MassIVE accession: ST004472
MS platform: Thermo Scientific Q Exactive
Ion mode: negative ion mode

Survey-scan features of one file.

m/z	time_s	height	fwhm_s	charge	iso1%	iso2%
605.662	463	1.5e5	20	-	-	-
142.918	463	1.4e5	7	-	-	-
140.922	463	1.3e5	5	-	-	-
70.926	463	1.3e5	4	-	-	-
549.996	463	1.3e5	24	-	-	-
768.000	463	1.2e5	30	-	-	-
87.946	463	1.0e5	10	-	-	-
517.323	464	3.6e5	37	-	-	-
438.484	464	3.5e5	40	-	-	-
466.983	464	3.3e5	40	-	-	-
426.322	464	3.2e5	26	-	-	-
692.669	464	3.0e5	30	-	-	-
837.006	464	2.7e5	28	3	108	-
447.318	464	2.4e5	22	-	-	-
274.482	464	2.2e5	39	-	-	-
660.662	464	1.5e5	22	-	-	-
803.335	464	1.4e5	5	-	-	-
317.162	464	1.3e5	7	-	-	-
622.663	464	1.1e5	7	-	-	-
800.007	464	1.0e5	13	-	-	-
675.667	464	1.0e5	16	-	-	-
594.498	464	1.0e5	20	-	-	-
766.003	464	1.6e5	11	-	-	-
461.657	464	1.5e5	4	-	-	-
765.337	464	1.5e5	20	-	-	-
587.328	464	1.3e5	17	-	-	-
804.000	464	1.2e5	15	-	-	-
945.342	464	9.7e4	9	-	-	-
426.988	464	3.7e5	35	-	-	-
410.651	464	1.9e5	34	-	-	-
413.980	464	1.8e5	38	-	-	-
657.999	464	1.7e5	8	-	-	-
493.484	464	1.4e5	37	-	-	-
127.943	465	6.7e5	40	-	-	-
252.973	465	4.1e5	40	-	-	-
275.481	465	3.4e5	39	-	-	-
326.487	465	2.4e5	37	-	-	-
604.996	465	1.5e5	10	-	-	-
784.002	465	1.2e5	7	-	-	-
358.980	465	7.1e5	40	-	-	-
515.992	465	6.8e5	40	-	-	-
641.663	465	2.1e5	18	-	-	-
518.654	465	1.9e5	31	-	-	-
944.011	465	1.8e5	25	-	-	-
640.332	465	1.7e5	20	-	-	-
519.320	465	1.2e5	12	-	-	-
586.663	465	1.2e5	18	-	-	-
695.665	465	1.2e5	16	-	-	-
657.334	465	9.8e4	28	-	-	-
460.992	465	8.0e5	39	-	-	-
498.324	465	6.6e5	38	-	-	-
411.983	465	6.4e5	39	-	-	-
517.989	465	5.4e5	40	-	-	-
437.486	465	4.8e5	40	-	-	-
445.987	465	3.7e5	36	-	-	-
352.989	465	3.2e5	41	-	-	-
838.670	465	3.1e5	34	-	-	-
385.481	465	3.1e5	40	-	-	-
697.329	465	2.9e5	33	-	-	-
481.322	465	2.8e5	24	-	-	-
481.988	465	2.3e5	20	-	-	-
553.990	465	2.3e5	27	-	-	-
785.002	465	2.3e5	40	-	-	-
677.665	465	1.6e5	2	-	-	-
333.477	465	1.6e5	36	-	-	-
606.993	465	1.5e5	13	-	-	-
639.666	465	1.3e5	10	-	-	-
498.990	466	7.3e5	38	-	-	-
302.981	466	4.8e5	40	-	-	-
693.335	466	3.9e5	38	-	-	-
786.333	466	1.8e5	9	-	-	-
766.669	466	1.7e5	35	-	-	-
730.667	466	1.6e5	14	-	-	-
178.949	466	1.5e5	37	-	-	-
874.671	466	1.5e5	17	-	-	-
840.668	466	1.3e5	11	3	89	-
357.481	466	1.0e5	39	-	-	-
483.319	466	1.0e5	11	-	-	-
439.483	466	1.8e5	34	-	-	-
498.657	466	1.0e5	18	-	-	-
380.489	466	2.8e5	39	-	-	-
166.018	466	1.1e5	9	-	-	-
91.967	467	7.5e5	40	-	-	-
384.483	467	5.8e5	39	-	-	-
490.489	467	5.6e5	40	-	-	-
496.993	467	3.7e5	31	-	-	-
300.984	467	2.7e5	34	-	-	-
542.493	467	2.5e5	18	-	-	-
406.990	467	2.3e5	30	-	-	-
277.478	467	2.3e5	40	-	-	-
783.671	467	2.2e5	20	-	-	-
642.329	467	2.1e5	25	-	-	-
514.660	467	2.0e5	19	3	102	-
835.342	467	1.7e5	19	-	-	-
568.995	467	1.7e5	26	-	-	-
443.324	467	1.7e5	26	-	-	-
570.992	467	1.6e5	15	-	-	-
360.977	467	1.3e5	39	-	-	-
875.336	467	1.2e5	10	-	-	-
495.661	467	9.8e4	21	-	-	-
382.486	467	8.0e5	40	-	-	-
408.987	467	6.4e5	40	-	-	-
381.487	467	5.8e5	40	-	-	-
489.490	467	5.8e5	40	-	-	-
110.917	467	4.3e5	38	-	-	-
519.986	467	2.2e5	30	-	-	-
307.974	467	1.9e5	41	-	-	-
873.340	467	1.7e5	33	-	-	-
838.504	467	1.6e5	10	-	-	-
785.668	467	1.5e5	24	-	-	-
208.061	467	1.5e5	8	-	-	-
544.490	467	1.5e5	39	-	-	-
874.005	467	1.3e5	23	-	-	-
694.334	467	1.1e5	4	-	-	-
305.977	467	7.0e5	40	-	-	-
436.487	467	6.0e5	40	-	-	-
500.321	467	5.2e5	37	-	-	-
445.321	467	5.0e5	33	-	-	-
836.008	467	4.3e5	37	-	-	-
696.663	467	4.1e5	37	-	-	-
428.319	467	4.1e5	33	-	-	-
553.324	467	3.5e5	20	-	-	-
513.995	467	3.5e5	34	-	-	-
500.987	467	3.4e5	36	-	-	-
434.490	467	3.2e5	38	-	-	-
443.990	467	2.9e5	30	-	-	-
487.493	467	2.6e5	37	-	-	-
304.978	467	2.1e5	36	-	-	-
412.981	467	2.0e5	26	-	-	-
640.997	467	1.8e5	23	-	-	-
425.656	467	1.8e5	27	-	-	-
802.004	467	1.8e5	20	-	-	-
872.674	467	1.5e5	15	-	-	-
946.007	467	1.4e5	17	-	-	-
624.660	467	1.4e5	4	-	-	-
196.973	467	1.3e5	34	-	-	-
747.669	467	1.2e5	8	-	-	-
781.674	467	1.2e5	8	-	-	-
623.329	467	1.2e5	14	-	-	-
571.990	467	1.1e5	9	-	-	-
980.677	467	1.1e5	11	-	-	-
446.652	468	2.9e5	18	-	-	-
587.994	468	1.5e5	6	-	-	-
386.480	468	1.5e5	37	-	-	-
589.326	468	1.2e5	4	-	-	-
499.323	468	1.2e5	13	-	-	-
834.676	468	1.2e5	13	-	-	-
392.318	468	9.8e4	17	-	-	-
276.479	468	3.4e5	39	-	-	-
249.977	468	1.0e5	39	-	-	-
464.320	468	1.9e5	6	-	-	-
598.492	469	1.4e5	4	-	-	-
502.318	469	1.1e5	31	-	-	-
263.113	469	1.0e5	7	-	-	-
658.665	469	1.7e5	24	-	-	-
661.328	469	1.1e5	6	-	-	-
838.337	469	9.8e4	16	-	-	-
93.034	471	1.1e5	9	-	-	-
152.002	471	3.7e5	7	-	-	-
79.957	471	1.5e5	18	-	-	-
137.024	471	1.1e5	8	-	-	-
231.992	471	3.7e5	9	-	-	-
118.001	472	1.2e5	30	-	-	-
198.954	472	2.0e5	9	-	-	-
145.050	472	1.1e5	28	-	-	-
222.010	472	9.9e4	11	-	-	-
258.921	472	1.6e5	6	-	-	-
224.007	472	1.5e5	20	-	-	-
330.919	473	2.8e5	5	1	29	37
140.986	474	3.7e5	3	-	-	-
92.928	474	7.8e5	54	-	-	-
216.981	474	6.5e5	8	1	8	4
130.889	474	2.3e5	9	-	-	-
128.892	474	2.0e5	11	1	15	-
312.908	474	1.3e5	6	1	28	45
208.934	474	8.3e5	5	-	-	-
94.925	474	5.2e5	54	-	-	-
210.931	474	3.4e5	5	-	-	-
326.110	474	3.0e5	8	-	-	-
234.048	474	1.9e5	11	-	-	-
282.007	474	1.5e5	6	-	-	-
190.037	475	7.7e5	22	-	-	-
75.008	475	7.2e5	92	-	-	-
154.062	475	9.8e4	11	-	-	-
168.066	475	5.4e5	10	-	-	-
140.986	475	4.4e5	7	-	-	-
162.842	475	1.1e5	7	-	-	-
94.965	476	2.1e5	12	-	-	-
183.060	476	2.0e5	13	-	-	-
118.041	476	1.7e5	15	-	-	-
136.051	476	1.5e5	11	-	-	-
325.107	476	1.3e5	7	-	-	-
144.012	477	2.3e5	12	-	-	-
250.981	477	1.2e5	9	-	-	-
105.989	478	8.0e5	95	-	-	-
319.139	478	1.2e5	12	-	-	-
115.040	478	3.1e5	55	-	-	-
191.082	478	2.1e5	7	-	-	-
100.022	478	2.0e5	12	-	-	-
329.085	478	9.9e4	8	-	-	-
411.107	478	4.3e5	13	1	21	32
276.977	478	3.5e5	10	-	-	-
128.999	478	2.8e5	25	-	-	-
130.957	478	2.1e5	64	-	-	-
130.996	478	2.0e5	22	-	-	-
278.975	478	1.3e5	10	-	-	-
195.010	478	1.3e5	13	-	-	-
99.009	478	9.8e4	7	-	-	-
193.013	479	4.1e5	15	-	-	-
197.808	479	3.4e5	6	-	-	-
272.034	479	2.9e5	9	-	-	-
195.810	479	2.6e5	6	-	-	-
162.839	479	2.2e5	6	-	-	-
160.842	479	2.2e5	6	-	-	-
261.088	479	1.5e5	7	-	-	-
258.055	479	4.1e5	27	-	-	-
208.985	479	4.0e5	23	-	-	-
366.141	479	2.9e5	5	1	17	-
224.067	479	2.3e5	23	-	-	-
141.980	479	2.2e5	12	-	-	-
293.078	479	2.1e5	7	1	17	-
150.056	479	2.0e5	16	-	-	-
194.045	479	1.9e5	20	-	-	-
226.012	479	1.4e5	24	-	-	-
228.000	479	1.1e5	26	-	-	-
155.911	479	7.2e5	10	1	15	82
175.001	479	3.0e5	33	-	-	-
214.072	479	1.4e5	7	-	-	-
173.009	479	1.2e5	23	-	-	-
99.008	479	1.2e5	2	-	-	-
243.098	480	4.4e5	11	1	10	-
116.972	480	2.3e5	59	-	-	-
96.970	480	1.9e5	22	-	-	-
159.905	480	1.5e5	10	-	-	-
195.088	480	1.3e5	10	-	-	-
235.072	480	8.3e5	7	1	12	-
228.993	480	5.1e5	26	1	8	-
142.998	480	4.4e5	27	-	-	-
186.924	480	1.9e5	15	-	-	-
199.805	480	1.5e5	8	-	-	-
265.037	480	1.5e5	7	-	-	-
148.040	480	1.4e5	22	-	-	-
146.024	480	1.1e5	71	-	-	-
137.891	480	9.9e4	27	-	-	-
173.004	480	7.9e5	73	-	-	-
205.050	480	2.4e5	21	-	-	-
329.152	480	2.4e5	18	1	19	35
170.024	480	2.1e5	10	-	-	-
114.031	480	1.8e5	19	-	-	-
294.032	480	1.7e5	23	-	-	-
297.031	480	1.7e5	8	-	-	-
132.012	481	2.9e5	15	-	-	-
135.894	481	2.9e5	31	-	-	-
192.030	481	1.4e5	21	-	-	-
210.982	481	1.3e5	23	-	-	-
191.019	481	1.2e5	16	-	-	-
166.051	481	1.4e5	28	-	-	-
321.112	482	1.1e5	8	-	-	-
136.891	483	7.4e5	30	-	-	-
225.026	483	2.3e5	32	-	-	-
220.032	483	1.9e5	15	-	-	-
85.029	483	1.2e5	54	-	-	-
246.056	483	2.6e5	31	-	-	-
287.964	483	2.1e5	8	1	14	-
132.900	483	1.3e5	27	-	-	-
305.056	484	3.4e5	19	1	24	-
223.028	484	2.2e5	31	-	-	-
341.032	484	2.2e5	19	1	11	36
169.834	484	1.8e5	28	-	-	-
167.836	484	1.6e5	27	-	-	-
71.013	484	1.6e5	51	-	-	-
255.088	484	1.1e5	16	-	-	-
210.048	485	1.2e5	6	-	-	-
197.042	487	1.7e5	18	-	-	-
171.831	487	9.8e4	26	-	-	-
435.151	488	1.4e5	15	-	-	-
375.131	488	1.2e5	16	-	-	-
210.045	488	1.4e5	7	1	13	14
356.171	488	1.1e5	34	-	-	-
267.090	490	1.0e5	24	-	-	-
101.061	491	3.1e5	57	-	-	-
83.025	491	4.3e5	68	-	-	-
373.034	492	1.3e5	9	1	19	-
236.004	492	1.0e5	43	-	-	-
73.029	493	7.4e5	59	1	4	-
106.041	496	1.1e5	3	-	-	-
243.135	497	1.5e5	8	-	-	-
309.043	497	1.4e5	23	-	-	-
156.018	499	1.7e5	43	-	-	-
252.044	499	1.2e5	42	-	-	-
273.066	499	2.3e5	25	-	-	-
210.048	499	1.1e5	11	-	-	-
632.300	499	2.6e5	13	-	-	-
250.047	500	1.8e5	42	-	-	-
89.051	500	1.5e5	5	-	-	-
183.037	500	1.4e5	36	-	-	-
155.009	500	2.5e5	14	-	-	-
88.998	501	1.6e5	4	-	-	-
111.020	501	1.4e5	18	-	-	-
97.965	501	1.3e5	48	-	-	-
103.006	501	1.1e5	5	-	-	-
130.051	502	2.2e5	10	-	-	-
88.997	503	2.1e5	2	-	-	-
254.015	504	3.5e5	45	-	-	-
115.076	504	2.7e5	55	-	-	-
89.052	505	2.2e5	4	-	-	-
267.095	505	3.3e5	12	1	9	-
276.066	505	1.5e5	9	-	-	-
87.009	506	1.8e5	58	-	-	-
89.050	506	2.3e5	6	-	-	-
176.002	507	2.4e5	10	-	-	-
103.007	507	1.8e5	3	-	-	-
124.984	508	5.6e5	19	-	-	-
162.042	508	1.3e5	27	-	-	-
201.057	508	1.0e5	10	-	-	-
307.112	509	2.3e5	8	-	-	-
185.043	511	1.1e5	10	-	-	-
103.007	512	1.9e5	4	-	-	-
88.998	512	1.6e5	7	-	-	-
99.009	514	3.1e5	14	-	-	-
174.017	514	2.0e5	11	-	-	-
129.019	515	4.4e5	48	-	-	-
235.072	516	1.0e5	7	-	-	-
151.026	518	3.6e5	9	1	7	-
267.073	520	1.6e5	29	-	-	-
147.045	520	7.4e5	3	-	-	-
144.103	520	2.1e5	23	-	-	-
164.003	521	3.0e5	4	-	-	-
164.137	522	2.5e5	4	-	-	-
186.103	522	3.3e5	99	-	-	-
114.936	525	2.8e5	51	-	-	-
130.051	525	2.7e5	9	-	-	-
88.040	525	2.5e5	4	-	-	-
366.063	525	1.3e5	18	-	-	-
217.998	527	5.3e5	2	1	10	-
164.003	527	4.3e5	2	-	-	-
116.934	527	1.6e5	92	-	-	-
125.900	528	2.9e5	54	-	-	-
281.250	528	1.2e5	3	-	-	-
203.173	528	9.9e4	6	-	-	-
364.123	528	2.3e5	10	-	-	-
400.054	528	1.7e5	12	-	-	-
164.136	529	3.6e5	3	-	-	-
88.040	529	6.1e5	4	-	-	-
385.072	529	1.3e5	11	-	-	-
303.080	530	6.4e5	9	1	12	-
445.199	530	4.8e5	6	1	25	-
321.080	530	2.1e5	11	-	-	-
300.106	530	1.4e5	8	-	-	-
444.203	530	1.4e5	6	-	-	-
459.195	530	1.1e5	5	-	-	-
278.058	530	1.5e5	8	-	-	-
322.077	530	7.9e5	11	1	10	4
88.040	530	6.6e5	3	-	-	-
276.061	530	4.6e5	9	-	-	-
114.936	530	2.9e5	6	-	-	-
101.060	530	2.9e5	3	-	-	-
244.099	530	1.5e5	10	1	19	-
244.082	531	1.2e5	8	-	-	-
164.002	531	4.0e5	4	-	-	-
119.035	531	2.9e5	7	-	-	-
283.103	532	2.3e5	10	-	-	-
219.077	532	1.4e5	15	-	-	-
71.013	532	9.7e4	2	-	-	-
73.029	532	4.7e5	4	-	-	-
158.061	532	2.8e5	10	1	14	-
164.137	533	5.9e5	2	-	-	-
218.203	533	5.1e5	2	1	9	-
88.040	533	5.0e5	3	-	-	-
281.248	533	1.0e5	3	-	-	-
218.004	533	2.4e5	3	-	-	-
115.040	533	2.9e5	8	-	-	-
239.059	533	1.4e5	23	-	-	-
303.029	534	4.3e5	12	1	14	-
101.061	534	2.8e5	4	-	-	-
129.092	534	1.6e5	317	-	-	-
285.085	534	9.9e4	21	-	-	-
119.035	534	3.9e5	3	1	6	-
164.002	535	5.2e5	3	-	-	-
117.019	535	1.8e5	5	-	-	-
203.172	535	9.9e4	5	-	-	-
73.029	535	4.3e5	4	-	-	-
114.936	536	2.9e5	2	-	-	-
164.005	537	8.0e5	7	1	10	-
116.050	537	3.4e5	24	-	-	-
130.134	537	1.0e5	2	-	-	-
134.894	537	3.5e5	1	-	-	-
142.066	537	9.9e4	20	-	-	-
299.070	538	1.0e5	24	-	-	-
101.060	538	2.6e5	2	-	-	-
103.040	538	2.2e5	5	-	-	-
130.040	538	1.7e5	2	-	-	-
199.037	539	4.9e5	8	1	8	-
194.045	539	1.2e5	11	-	-	-
72.009	539	1.0e5	4	-	-	-
203.175	539	1.2e5	10	-	-	-
73.029	539	3.9e5	2	-	-	-
217.998	540	1.2e5	7	-	-	-
202.988	540	1.1e5	6	-	-	-
101.061	540	2.6e5	6	-	-	-
